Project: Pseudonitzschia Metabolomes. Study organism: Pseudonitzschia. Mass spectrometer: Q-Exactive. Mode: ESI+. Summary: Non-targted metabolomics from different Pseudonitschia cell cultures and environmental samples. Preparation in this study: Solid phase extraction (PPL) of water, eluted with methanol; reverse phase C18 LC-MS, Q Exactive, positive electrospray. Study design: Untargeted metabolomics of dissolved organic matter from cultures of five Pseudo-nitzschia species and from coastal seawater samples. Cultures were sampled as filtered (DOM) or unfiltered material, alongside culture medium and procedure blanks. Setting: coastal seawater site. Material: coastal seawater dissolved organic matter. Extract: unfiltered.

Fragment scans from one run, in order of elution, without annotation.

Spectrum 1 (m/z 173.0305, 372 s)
strong (over 40%): 122.019; 150.014
medium (10 to 40%): 99.003; 132.004
weak (up to 10%): 97.008; 173.030

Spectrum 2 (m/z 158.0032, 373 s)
strong (over 40%): 97.008; 106.992; 125.002
medium (10 to 40%): 78.997
weak (up to 10%): 148.018; 158.003

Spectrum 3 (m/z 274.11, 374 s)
strong (over 40%): 166.996; 182.990; 251.089
medium (10 to 40%): 168.975; 173.006; 274.106
weak (up to 10%): 154.996; 174.985; 190.011; 206.007

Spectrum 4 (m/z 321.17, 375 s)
strong (over 40%): 303.159; 321.169
medium (10 to 40%): 107.086; 119.086; 157.102; 215.143; 257.154; 261.149; 275.164; 285.149

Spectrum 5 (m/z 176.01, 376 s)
strong (over 40%): 125.003
medium (10 to 40%): 97.008; 106.992; 158.003; 176.014
weak (up to 10%): 78.997; 130.008; 148.019; 166.029

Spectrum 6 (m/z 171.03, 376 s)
strong (over 40%): 97.008; 120.024; 130.008; 148.019
medium (10 to 40%): 78.997
weak (up to 10%): 102.013

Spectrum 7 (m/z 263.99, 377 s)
strong (over 40%): 222.962
medium (10 to 40%): 173.006; 178.971; 240.972; 241.105
weak (up to 10%): 154.995; 194.966; 235.993; 254.003

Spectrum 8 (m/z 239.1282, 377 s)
strong (over 40%): 85.029; 95.086; 107.086; 125.096; 137.096; 179.107; 221.118; 239.128
medium (10 to 40%): 97.065; 161.096

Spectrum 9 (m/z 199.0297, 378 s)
strong (over 40%): 106.992; 125.002; 158.003
medium (10 to 40%): 97.008; 176.013
weak (up to 10%): 78.997; 130.008; 148.018

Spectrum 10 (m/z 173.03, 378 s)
strong (over 40%): 122.019; 150.014
medium (10 to 40%): 99.003; 132.004
weak (up to 10%): 97.008; 145.035; 173.030

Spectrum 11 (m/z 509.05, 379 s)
strong (over 40%): 276.972
medium (10 to 40%): 150.068; 151.076
weak (up to 10%): 97.011; 107.049; 121.065; 135.044; 136.113; 139.022; 447.347

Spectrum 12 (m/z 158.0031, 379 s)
strong (over 40%): 97.008; 106.992; 125.002
medium (10 to 40%): 78.997
weak (up to 10%): 148.018; 158.003

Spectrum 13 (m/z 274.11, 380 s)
strong (over 40%): 166.995; 182.990; 251.089
medium (10 to 40%): 168.975; 173.006; 274.106
weak (up to 10%): 154.995; 190.011; 206.007; 251.121

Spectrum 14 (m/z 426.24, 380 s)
strong (over 40%): 215.128
medium (10 to 40%): 391.234; 408.231
weak (up to 10%): 89.060; 97.101; 125.096; 259.154; 303.180

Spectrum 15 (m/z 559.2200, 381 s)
strong (over 40%): 163.087
medium (10 to 40%): 135.055; 413.291; 431.302; 559.213
weak (up to 10%): 86.097; 96.044; 124.039

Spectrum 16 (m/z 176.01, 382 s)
strong (over 40%): 125.003
medium (10 to 40%): 97.008; 106.992; 158.003; 176.013
weak (up to 10%): 78.997; 130.008; 148.019; 166.029

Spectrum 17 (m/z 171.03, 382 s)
strong (over 40%): 97.008; 120.024; 130.008; 148.019
medium (10 to 40%): 78.997
weak (up to 10%): 102.013

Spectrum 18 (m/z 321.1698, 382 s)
strong (over 40%): 303.159; 321.169
medium (10 to 40%): 145.101; 159.117; 171.117; 243.139; 257.153; 261.149; 275.164; 285.149

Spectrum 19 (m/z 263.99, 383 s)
strong (over 40%): 222.961
medium (10 to 40%): 173.006; 178.971; 240.972; 241.105
weak (up to 10%): 194.966; 235.993; 254.003

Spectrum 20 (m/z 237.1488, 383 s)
strong (over 40%): 237.149
medium (10 to 40%): 159.117; 181.086
weak (up to 10%): 135.081; 137.060; 163.076; 177.128; 194.966; 195.970; 219.138

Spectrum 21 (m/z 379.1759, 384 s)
strong (over 40%): 269.154; 315.159; 361.164; 379.173
medium (10 to 40%): 109.065; 283.107; 287.164; 297.149; 333.170; 343.155

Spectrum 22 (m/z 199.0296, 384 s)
strong (over 40%): 106.992; 125.002; 158.003
medium (10 to 40%): 97.008; 176.013
weak (up to 10%): 78.997; 130.008; 148.018

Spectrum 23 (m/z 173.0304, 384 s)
strong (over 40%): 122.019; 150.014
medium (10 to 40%): 99.003; 132.004
weak (up to 10%): 97.008; 145.035; 173.030

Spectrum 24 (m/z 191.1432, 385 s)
strong (over 40%): 109.065; 109.101; 131.086; 135.081; 173.133; 191.143
medium (10 to 40%): 133.101; 140.030; 150.014; 168.025

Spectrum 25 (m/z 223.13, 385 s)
strong (over 40%): 178.971
medium (10 to 40%): 163.112; 194.966
weak (up to 10%): 125.060; 165.091; 166.971; 167.071; 176.981; 196.982; 199.997

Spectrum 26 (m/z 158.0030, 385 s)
strong (over 40%): 97.008; 106.992; 125.002
medium (10 to 40%): 78.997
weak (up to 10%): 148.018; 158.003

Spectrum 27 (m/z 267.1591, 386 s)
strong (over 40%): 151.076; 193.086; 249.149; 267.159
medium (10 to 40%): 189.128; 211.097; 231.138; 249.112
weak (up to 10%): 119.086; 123.081

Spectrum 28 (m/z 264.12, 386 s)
strong (over 40%): 222.961
medium (10 to 40%): 173.006; 178.971; 240.972; 241.105
weak (up to 10%): 154.995; 194.966; 235.993; 254.003; 264.121

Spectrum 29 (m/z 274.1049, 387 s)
strong (over 40%): 166.995; 182.990; 251.089
medium (10 to 40%): 168.975; 173.006
weak (up to 10%): 154.995; 174.985; 190.012; 206.006; 274.105

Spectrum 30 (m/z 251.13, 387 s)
strong (over 40%): 222.961
medium (10 to 40%): 178.971; 240.972
weak (up to 10%): 166.972; 194.966

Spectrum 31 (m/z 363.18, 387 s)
strong (over 40%): 345.171; 363.180
medium (10 to 40%): 93.070; 109.065; 161.096; 171.117; 257.154; 299.164; 317.176; 327.160

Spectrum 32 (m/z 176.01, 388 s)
strong (over 40%): 125.003
medium (10 to 40%): 97.008; 106.992; 158.003; 176.014
weak (up to 10%): 78.997; 130.008; 148.019; 166.029

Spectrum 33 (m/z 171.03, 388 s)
strong (over 40%): 97.008; 120.024; 130.008; 148.019
medium (10 to 40%): 78.997
weak (up to 10%): 102.013

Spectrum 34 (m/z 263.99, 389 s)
strong (over 40%): 222.961
medium (10 to 40%): 173.006; 178.971; 240.972; 241.105
weak (up to 10%): 154.995; 194.966; 235.993; 254.003

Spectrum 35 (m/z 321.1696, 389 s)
strong (over 40%): 321.169
medium (10 to 40%): 119.086; 123.081; 149.096; 151.076; 243.138; 257.154; 275.164; 285.148; 303.159

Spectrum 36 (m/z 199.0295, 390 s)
strong (over 40%): 106.992; 125.002; 158.003
medium (10 to 40%): 97.008; 176.013
weak (up to 10%): 78.997; 130.008; 148.018

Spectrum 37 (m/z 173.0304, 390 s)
strong (over 40%): 122.019; 150.014
medium (10 to 40%): 99.003; 132.004
weak (up to 10%): 97.008; 173.030

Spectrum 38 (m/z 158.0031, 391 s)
strong (over 40%): 97.008; 106.992; 125.002
medium (10 to 40%): 78.997
weak (up to 10%): 148.018; 158.003

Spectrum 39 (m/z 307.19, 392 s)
strong (over 40%): 151.076; 207.138
medium (10 to 40%): 109.101; 123.081; 189.128; 243.138; 271.170; 289.144; 289.180; 307.190

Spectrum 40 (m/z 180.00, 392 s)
strong (over 40%): 156.987; 174.985
medium (10 to 40%): 174.998
weak (up to 10%): 83.086; 97.991; 116.002; 180.003

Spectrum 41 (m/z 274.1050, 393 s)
strong (over 40%): 166.995; 182.990; 251.089
medium (10 to 40%): 168.975; 173.006
weak (up to 10%): 154.996; 174.985; 190.011; 206.006; 274.105

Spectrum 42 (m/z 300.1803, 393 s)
strong (over 40%): 155.107; 283.154
medium (10 to 40%): 85.029; 113.096; 181.086; 207.102; 223.133; 225.113; 265.144
weak (up to 10%): 181.122

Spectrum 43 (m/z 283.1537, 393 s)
strong (over 40%): 107.086; 113.060; 125.096; 181.086; 223.133; 225.113; 265.144; 283.154
medium (10 to 40%): 129.055; 181.122

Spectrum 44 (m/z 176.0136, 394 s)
strong (over 40%): 125.003
medium (10 to 40%): 97.008; 106.992; 158.003; 176.014
weak (up to 10%): 78.997; 130.008; 148.019; 166.029

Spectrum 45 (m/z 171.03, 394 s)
strong (over 40%): 97.008; 120.024; 130.008; 148.019
medium (10 to 40%): 78.997
weak (up to 10%): 102.013

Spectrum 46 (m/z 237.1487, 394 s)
strong (over 40%): 237.149
medium (10 to 40%): 159.117; 181.086
weak (up to 10%): 109.065; 121.065; 135.081; 137.060; 163.075; 177.128; 219.138

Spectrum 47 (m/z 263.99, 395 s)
strong (over 40%): 222.961
medium (10 to 40%): 109.029; 173.006; 178.971; 240.972; 241.105; 247.133
weak (up to 10%): 194.966; 235.993; 254.003

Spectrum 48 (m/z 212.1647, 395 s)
strong (over 40%): 149.133; 166.159; 212.165
medium (10 to 40%): 81.070; 83.086; 93.070; 107.086; 159.117; 188.973; 206.984

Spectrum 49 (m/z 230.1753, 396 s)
strong (over 40%): 212.165
medium (10 to 40%): 142.123; 149.133; 160.133; 166.159
weak (up to 10%): 81.070; 83.086; 107.086; 143.126; 167.143

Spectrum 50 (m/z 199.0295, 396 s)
strong (over 40%): 106.992; 125.002; 158.003
medium (10 to 40%): 97.008; 176.013
weak (up to 10%): 78.997; 130.008; 148.018

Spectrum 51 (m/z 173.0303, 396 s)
strong (over 40%): 122.019; 150.014
medium (10 to 40%): 99.003; 132.004
weak (up to 10%): 97.008; 173.030

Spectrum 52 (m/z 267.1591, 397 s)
strong (over 40%): 111.044; 151.076; 193.086; 209.118; 213.128; 231.138; 249.149
medium (10 to 40%): 109.101; 173.096; 189.128

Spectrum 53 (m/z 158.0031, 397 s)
strong (over 40%): 97.008; 106.992; 125.002
medium (10 to 40%): 78.997
weak (up to 10%): 148.018; 158.003

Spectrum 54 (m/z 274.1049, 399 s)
strong (over 40%): 166.995; 182.990; 251.089
medium (10 to 40%): 168.975; 173.006; 274.106
weak (up to 10%): 81.070; 154.995; 174.985; 206.007

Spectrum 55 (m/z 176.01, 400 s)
strong (over 40%): 125.003
medium (10 to 40%): 97.008; 106.992; 158.003; 176.014
weak (up to 10%): 78.997; 130.008; 148.019; 166.029

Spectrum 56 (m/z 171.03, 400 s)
strong (over 40%): 97.008; 120.024; 130.008; 148.019
medium (10 to 40%): 78.997
weak (up to 10%): 102.013

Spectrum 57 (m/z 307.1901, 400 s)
strong (over 40%): 151.076; 207.138
medium (10 to 40%): 109.065; 123.081; 189.128; 191.070; 247.133; 249.149; 289.180; 307.190

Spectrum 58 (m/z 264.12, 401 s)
strong (over 40%): 222.961
medium (10 to 40%): 173.006; 178.971; 240.972; 241.105
weak (up to 10%): 154.995; 194.966; 235.993; 254.003; 264.121

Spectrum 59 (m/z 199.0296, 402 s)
strong (over 40%): 106.992; 125.002; 158.003
medium (10 to 40%): 97.008; 176.013
weak (up to 10%): 78.997; 130.008; 148.018

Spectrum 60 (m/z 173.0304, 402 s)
strong (over 40%): 122.019; 150.014
medium (10 to 40%): 99.003; 132.004
weak (up to 10%): 97.008; 145.035; 173.030

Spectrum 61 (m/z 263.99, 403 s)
strong (over 40%): 222.961
medium (10 to 40%): 173.006; 178.971; 240.972; 241.105
weak (up to 10%): 154.995; 194.966; 235.993; 254.003

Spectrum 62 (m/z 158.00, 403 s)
strong (over 40%): 97.008; 106.992; 125.002
medium (10 to 40%): 78.997
weak (up to 10%): 148.018; 158.003

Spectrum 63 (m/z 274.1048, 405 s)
strong (over 40%): 166.995; 182.990; 251.089
medium (10 to 40%): 168.975; 173.006
weak (up to 10%): 154.995; 174.986; 190.011; 206.007; 274.105

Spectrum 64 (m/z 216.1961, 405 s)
strong (over 40%): 83.086; 163.148; 181.159
medium (10 to 40%): 81.070; 95.086; 97.101; 107.086; 111.080; 121.101; 198.185

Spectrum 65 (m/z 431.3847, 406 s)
strong (over 40%): 395.364; 413.375; 431.385
medium (10 to 40%): 81.070; 95.086; 109.101; 306.316; 324.327; 377.354
weak (up to 10%): 121.101

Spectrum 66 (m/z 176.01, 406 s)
strong (over 40%): 125.003
medium (10 to 40%): 97.008; 106.992; 158.003; 176.014
weak (up to 10%): 78.997; 130.008; 148.019; 166.029

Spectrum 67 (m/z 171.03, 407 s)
strong (over 40%): 97.008; 120.024; 130.008; 148.019
medium (10 to 40%): 78.997
weak (up to 10%): 102.013

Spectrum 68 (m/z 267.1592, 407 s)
strong (over 40%): 109.101; 111.044; 189.128; 207.138; 209.118; 249.149; 267.159
medium (10 to 40%): 151.076; 173.096; 191.107

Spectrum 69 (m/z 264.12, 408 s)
strong (over 40%): 222.961
medium (10 to 40%): 173.006; 178.971; 240.972; 241.105
weak (up to 10%): 154.995; 194.966; 235.993; 254.003; 264.121

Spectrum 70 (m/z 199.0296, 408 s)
strong (over 40%): 106.992; 125.002; 158.003
medium (10 to 40%): 97.008; 176.013
weak (up to 10%): 78.997; 130.008; 148.019

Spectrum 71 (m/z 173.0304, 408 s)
strong (over 40%): 122.019; 150.014
medium (10 to 40%): 99.003; 132.004
weak (up to 10%): 97.008; 145.035; 173.030

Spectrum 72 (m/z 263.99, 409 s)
strong (over 40%): 222.961
medium (10 to 40%): 173.006; 178.971; 240.972; 241.105
weak (up to 10%): 154.995; 194.966; 235.993; 254.003; 263.988

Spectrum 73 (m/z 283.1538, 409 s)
strong (over 40%): 107.086; 113.060; 181.086; 181.122; 223.133; 265.144
medium (10 to 40%): 125.096; 205.122; 225.113; 283.153

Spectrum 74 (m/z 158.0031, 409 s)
strong (over 40%): 97.008; 106.992; 125.002
medium (10 to 40%): 78.997
weak (up to 10%): 148.018; 158.003

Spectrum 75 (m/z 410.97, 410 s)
strong (over 40%): 188.910; 332.952
medium (10 to 40%): 78.941; 79.022; 113.060; 152.933; 181.027
weak (up to 10%): 117.964; 202.925; 410.968

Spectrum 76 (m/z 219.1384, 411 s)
strong (over 40%): 177.091; 219.138
medium (10 to 40%): 163.076; 164.083
weak (up to 10%): 121.065; 135.044; 135.080; 149.060; 149.096; 191.107

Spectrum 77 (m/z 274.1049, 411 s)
strong (over 40%): 166.995; 182.990; 251.089
medium (10 to 40%): 168.975; 173.006; 274.105
weak (up to 10%): 154.995; 174.985; 190.011; 206.006

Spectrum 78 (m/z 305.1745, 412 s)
strong (over 40%): 287.164; 305.174
medium (10 to 40%): 137.060; 149.096; 151.076; 189.091; 227.143; 231.102; 245.154; 269.154

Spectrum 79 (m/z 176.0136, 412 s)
strong (over 40%): 125.003
medium (10 to 40%): 97.008; 106.992; 158.003; 176.014
weak (up to 10%): 78.997; 130.008; 148.019; 166.029

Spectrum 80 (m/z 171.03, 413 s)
strong (over 40%): 97.008; 120.024; 130.008; 148.019
medium (10 to 40%): 78.997
weak (up to 10%): 102.013

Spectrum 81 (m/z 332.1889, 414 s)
strong (over 40%): 248.132
medium (10 to 40%): 167.089; 169.105; 184.116; 186.132; 198.149; 202.126; 296.168
weak (up to 10%): 127.058; 332.190

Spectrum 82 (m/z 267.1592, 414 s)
strong (over 40%): 151.076; 193.086; 249.149; 267.159
medium (10 to 40%): 189.128; 211.097
weak (up to 10%): 123.081; 181.086; 207.138; 231.139

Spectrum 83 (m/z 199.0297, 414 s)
strong (over 40%): 106.992; 125.003; 158.003
medium (10 to 40%): 97.008; 176.013
weak (up to 10%): 78.997; 130.008; 148.019

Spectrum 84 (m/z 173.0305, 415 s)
strong (over 40%): 122.019; 150.014
medium (10 to 40%): 99.003; 132.004
weak (up to 10%): 97.008; 145.035; 173.030

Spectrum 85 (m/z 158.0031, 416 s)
strong (over 40%): 97.008; 106.992; 125.002
medium (10 to 40%): 78.997
weak (up to 10%): 148.019; 158.003

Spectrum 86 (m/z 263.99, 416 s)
strong (over 40%): 222.962
medium (10 to 40%): 173.006; 178.971; 240.972; 241.105
weak (up to 10%): 154.995; 194.967; 235.993; 254.003; 263.988

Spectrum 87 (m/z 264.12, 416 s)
strong (over 40%): 222.962
medium (10 to 40%): 173.006; 178.971; 240.972; 241.105; 264.121
weak (up to 10%): 154.995; 194.966; 235.993; 254.003

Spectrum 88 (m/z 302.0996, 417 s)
strong (over 40%): 182.990; 194.990; 279.084
weak (up to 10%): 99.044; 166.996; 176.980; 184.969; 261.073; 261.109; 302.101

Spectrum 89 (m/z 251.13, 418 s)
strong (over 40%): 222.962
medium (10 to 40%): 178.972; 240.972; 251.128
weak (up to 10%): 83.086; 125.024; 167.071; 193.086; 194.966; 209.118

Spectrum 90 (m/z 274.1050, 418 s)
strong (over 40%): 166.995; 182.990; 251.089
medium (10 to 40%): 168.975; 173.006
weak (up to 10%): 154.995; 174.986; 190.011; 206.006; 274.107

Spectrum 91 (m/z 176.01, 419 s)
strong (over 40%): 125.003
medium (10 to 40%): 97.008; 106.992; 158.003; 176.014
weak (up to 10%): 78.997; 130.008; 138.034; 148.019; 166.029

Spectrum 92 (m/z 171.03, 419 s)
strong (over 40%): 97.008; 120.024; 130.008; 148.019
medium (10 to 40%): 78.997
weak (up to 10%): 102.013

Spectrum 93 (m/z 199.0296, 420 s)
strong (over 40%): 106.992; 125.003; 158.003
medium (10 to 40%): 97.008; 176.013
weak (up to 10%): 78.997; 130.008; 148.019

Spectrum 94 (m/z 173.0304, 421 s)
strong (over 40%): 122.019; 150.014
medium (10 to 40%): 99.003; 132.004
weak (up to 10%): 97.008; 145.035; 173.030

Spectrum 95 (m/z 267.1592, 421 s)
strong (over 40%): 177.091; 179.071
medium (10 to 40%): 151.076; 193.086; 235.133
weak (up to 10%): 123.044; 161.060; 180.078; 249.149; 267.159

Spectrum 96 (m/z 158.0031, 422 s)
strong (over 40%): 97.008; 106.992; 125.003
medium (10 to 40%): 78.997
weak (up to 10%): 148.019; 158.003

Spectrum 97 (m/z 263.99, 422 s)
strong (over 40%): 222.962
medium (10 to 40%): 173.006; 178.972; 240.972; 241.105
weak (up to 10%): 91.054; 154.995; 194.967; 232.111; 235.993

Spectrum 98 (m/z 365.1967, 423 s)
strong (over 40%): 273.113; 311.164; 329.175; 347.186; 365.196
medium (10 to 40%): 137.096; 149.060; 231.102; 269.154; 309.133

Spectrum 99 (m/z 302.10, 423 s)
strong (over 40%): 182.990; 194.990; 279.084
weak (up to 10%): 166.996; 176.980; 184.969; 261.074; 261.108; 279.117; 302.101

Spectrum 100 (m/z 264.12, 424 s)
strong (over 40%): 222.962
medium (10 to 40%): 173.006; 178.971; 240.972; 241.105; 264.121
weak (up to 10%): 91.054; 154.995; 194.966; 235.993

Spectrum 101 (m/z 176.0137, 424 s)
strong (over 40%): 125.003
medium (10 to 40%): 97.008; 106.992; 158.003; 176.014
weak (up to 10%): 78.997; 130.008; 148.019; 166.029

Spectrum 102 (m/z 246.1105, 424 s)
strong (over 40%): 173.006
medium (10 to 40%): 154.995; 241.105
weak (up to 10%): 157.011; 158.990; 174.985; 196.022; 210.113; 222.961; 223.094

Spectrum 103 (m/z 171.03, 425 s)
strong (over 40%): 97.008; 120.024; 130.008; 148.019
medium (10 to 40%): 78.997
weak (up to 10%): 102.013

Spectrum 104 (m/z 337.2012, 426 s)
strong (over 40%): 235.133; 337.201
medium (10 to 40%): 97.029; 151.076; 189.128; 207.138
weak (up to 10%): 129.055; 175.112; 191.143; 305.174

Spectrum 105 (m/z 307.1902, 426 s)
strong (over 40%): 151.076; 207.138
medium (10 to 40%): 123.081; 189.128; 307.190
weak (up to 10%): 109.065; 109.101; 119.086; 249.149; 289.179

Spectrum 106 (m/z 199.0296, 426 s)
strong (over 40%): 106.992; 125.003; 158.003
medium (10 to 40%): 97.008; 176.013
weak (up to 10%): 78.997; 130.008; 148.019

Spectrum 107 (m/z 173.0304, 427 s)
strong (over 40%): 122.019; 150.014
medium (10 to 40%): 99.003; 132.004
weak (up to 10%): 97.008; 145.035; 173.030

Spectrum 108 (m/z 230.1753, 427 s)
strong (over 40%): 170.154; 198.149
medium (10 to 40%): 88.112
weak (up to 10%): 85.065; 111.044; 115.076; 129.055; 152.144; 230.175

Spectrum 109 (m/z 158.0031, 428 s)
strong (over 40%): 97.008; 106.992; 125.003
medium (10 to 40%): 78.997
weak (up to 10%): 148.019; 158.003

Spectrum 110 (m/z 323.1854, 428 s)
strong (over 40%): 111.044; 143.071; 323.185
medium (10 to 40%): 75.044; 83.049; 119.086; 151.076; 213.128; 235.097; 263.164

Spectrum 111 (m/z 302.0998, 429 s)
strong (over 40%): 182.990; 194.990; 279.084
weak (up to 10%): 85.029; 166.996; 173.006; 176.980; 184.970; 261.073; 302.101

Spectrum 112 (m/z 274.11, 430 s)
strong (over 40%): 166.995; 182.990; 251.089
medium (10 to 40%): 168.975; 173.006
weak (up to 10%): 154.995; 174.985; 190.012; 206.007

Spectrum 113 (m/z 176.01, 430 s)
strong (over 40%): 125.003
medium (10 to 40%): 97.008; 106.992; 158.003; 176.014
weak (up to 10%): 78.997; 130.008; 138.034; 148.019; 166.029

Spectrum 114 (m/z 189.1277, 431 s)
strong (over 40%): 171.117; 189.128
medium (10 to 40%): 119.086; 145.101; 147.117; 156.094; 159.117; 166.029
weak (up to 10%): 148.019; 174.104

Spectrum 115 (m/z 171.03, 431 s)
strong (over 40%): 97.008; 120.024; 130.008; 148.019
medium (10 to 40%): 78.997
weak (up to 10%): 102.013; 156.094

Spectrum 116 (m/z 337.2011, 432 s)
strong (over 40%): 235.133; 337.201
medium (10 to 40%): 97.029; 151.076; 189.128; 207.138
weak (up to 10%): 129.055; 175.112; 191.143; 305.174

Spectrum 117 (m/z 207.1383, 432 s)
strong (over 40%): 85.029; 123.117; 207.138
medium (10 to 40%): 107.086; 109.065; 119.086; 121.101; 147.117; 149.096; 189.128

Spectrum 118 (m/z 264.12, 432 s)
strong (over 40%): 222.962
medium (10 to 40%): 173.006; 178.971; 240.972; 241.105; 264.121
weak (up to 10%): 154.995; 194.966; 235.993; 254.004
